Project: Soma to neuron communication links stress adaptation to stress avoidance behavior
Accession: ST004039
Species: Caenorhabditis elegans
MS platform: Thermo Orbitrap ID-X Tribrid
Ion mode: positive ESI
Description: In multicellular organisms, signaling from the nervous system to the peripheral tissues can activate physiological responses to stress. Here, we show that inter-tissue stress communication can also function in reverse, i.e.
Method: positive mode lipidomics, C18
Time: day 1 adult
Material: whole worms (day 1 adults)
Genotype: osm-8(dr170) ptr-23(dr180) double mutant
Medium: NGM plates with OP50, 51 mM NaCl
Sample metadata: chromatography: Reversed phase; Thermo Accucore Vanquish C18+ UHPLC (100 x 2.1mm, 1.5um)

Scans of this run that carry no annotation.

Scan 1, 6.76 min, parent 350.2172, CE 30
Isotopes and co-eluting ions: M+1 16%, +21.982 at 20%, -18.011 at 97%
96.0270:96 97.0648:90 101.9752:83 137.8644:88 187.1314:90 199.1330:82 273.2921:87 308.2844:100

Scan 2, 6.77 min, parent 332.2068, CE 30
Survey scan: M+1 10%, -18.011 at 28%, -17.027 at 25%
54.9639:90 88.1124:90 122.9134:92 324.1826:100

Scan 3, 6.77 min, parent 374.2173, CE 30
59.0602:47 76.0472:30 88.1120:100 182.3524:30

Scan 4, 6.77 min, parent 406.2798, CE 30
88.1125:100 178.8293:42 243.7341:38 246.2055:37 272.9345:38 371.1380:39

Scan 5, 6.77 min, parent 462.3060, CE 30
53.2295:45 61.8517:54 67.4620:45 88.1122:100 102.1274:83 102.2506:50 112.3234:53 158.8067:58

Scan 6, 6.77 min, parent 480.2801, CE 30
58.8264:84 64.6147:74 75.2282:96 88.1122:100 184.6665:79

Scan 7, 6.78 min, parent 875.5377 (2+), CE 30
166.1589:25 184.0741:100 277.0498:21 450.1209:20 850.5477:24 857.5486:72 858.0504:73 1311.6694:22 1548.9161:30

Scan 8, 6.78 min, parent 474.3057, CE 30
73.4905:37 88.1118:100 185.4137:45 192.2794:43 353.0164:41 428.6185:49 441.6906:46

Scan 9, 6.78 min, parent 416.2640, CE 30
58.4899:30 85.5848:29 88.1120:100 100.2198:31 102.1276:33 104.1646:27 159.6084:30 298.2785:29

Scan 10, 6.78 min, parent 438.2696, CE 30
76.9190:62 133.0854:93 161.9456:64 165.7927:64 239.1491:100

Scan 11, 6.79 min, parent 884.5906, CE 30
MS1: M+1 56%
137.9715:3 184.0733:100 207.2384:3 216.7738:3 483.2310:3

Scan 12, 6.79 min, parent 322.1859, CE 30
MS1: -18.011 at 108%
50.7235:78 65.4380:73 71.1428:93 75.6672:80 91.1233:73 144.5203:87 229.6631:100

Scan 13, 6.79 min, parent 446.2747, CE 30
59.0604:43 88.1124:100 102.1275:40 395.9758:26

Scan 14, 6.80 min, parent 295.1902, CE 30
55.0175:99 59.0005:100 105.9146:90 157.1819:83 201.0006:98

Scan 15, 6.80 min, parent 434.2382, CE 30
71.0606:37 88.1119:100 99.0438:50 152.3679:42 221.6122:41 299.5710:55

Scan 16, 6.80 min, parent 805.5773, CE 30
86.0964:4 125.0003:3 184.0732:100 185.0768:24 186.0775:14

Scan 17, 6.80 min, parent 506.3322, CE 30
68.0639:32 88.1120:100 372.8991:28 457.9660:36 491.8422:33

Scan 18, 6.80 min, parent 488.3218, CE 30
65.4526:42 84.6249:50 88.1116:100 193.6683:44 243.3739:40 409.8861:42

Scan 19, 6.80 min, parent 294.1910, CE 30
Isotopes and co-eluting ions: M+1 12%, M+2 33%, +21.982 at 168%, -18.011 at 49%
80.5867:100 117.8331:92 146.8728:93 213.2427:89

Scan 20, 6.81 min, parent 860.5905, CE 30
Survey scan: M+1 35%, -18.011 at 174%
113.1344:3 134.0185:4 184.0731:100 224.2008:4 252.1415:4 567.3318:3 627.1808:4 653.8530:3 802.5489:5

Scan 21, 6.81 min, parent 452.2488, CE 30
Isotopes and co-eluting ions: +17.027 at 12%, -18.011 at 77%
53.2336:95 54.3527:94 114.4711:95 288.9631:90 402.6723:100

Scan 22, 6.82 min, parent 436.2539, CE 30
61.9363:13 71.0853:18 149.0231:100 149.1093:16 162.9759:15 167.0336:23 174.1507:15 328.0333:14

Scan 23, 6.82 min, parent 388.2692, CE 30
55.6821:13 65.4448:14 88.1118:100 132.9592:14 140.6403:13 186.7055:14 249.1274:16

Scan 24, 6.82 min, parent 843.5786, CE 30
184.0732:100 185.0772:6 228.2889:3 291.8549:3 326.3800:4 412.7015:4 478.5009:4 533.7325:3 661.4783:8 785.4813:5

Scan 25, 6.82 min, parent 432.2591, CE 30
59.0604:27 85.8755:23 88.1121:100 119.0850:25

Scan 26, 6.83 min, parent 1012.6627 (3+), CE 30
285.1824:12 385.2679:13 485.2940:9 911.9426:9 912.2484:10 978.9700:8 1012.6649:100 1425.8821:8 1435.9058:12 2002.2744:10

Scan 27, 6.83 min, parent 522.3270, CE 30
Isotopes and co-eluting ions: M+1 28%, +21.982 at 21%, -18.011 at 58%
88.1121:100 98.1448:60 102.1291:63 126.6320:61

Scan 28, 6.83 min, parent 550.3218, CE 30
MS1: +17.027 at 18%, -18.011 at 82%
58.2465:100 74.3840:89 75.5166:79 356.5711:100 356.7904:91 431.2559:100

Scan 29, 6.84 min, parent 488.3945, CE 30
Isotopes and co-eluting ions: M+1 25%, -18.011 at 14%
53.9124:38 77.8952:42 88.1121:100 105.9993:41 411.0276:50

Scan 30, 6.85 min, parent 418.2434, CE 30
50.5323:56 57.0422:57 79.6951:61 88.1118:100 102.1271:77 106.5783:55 108.2432:52 143.2760:65
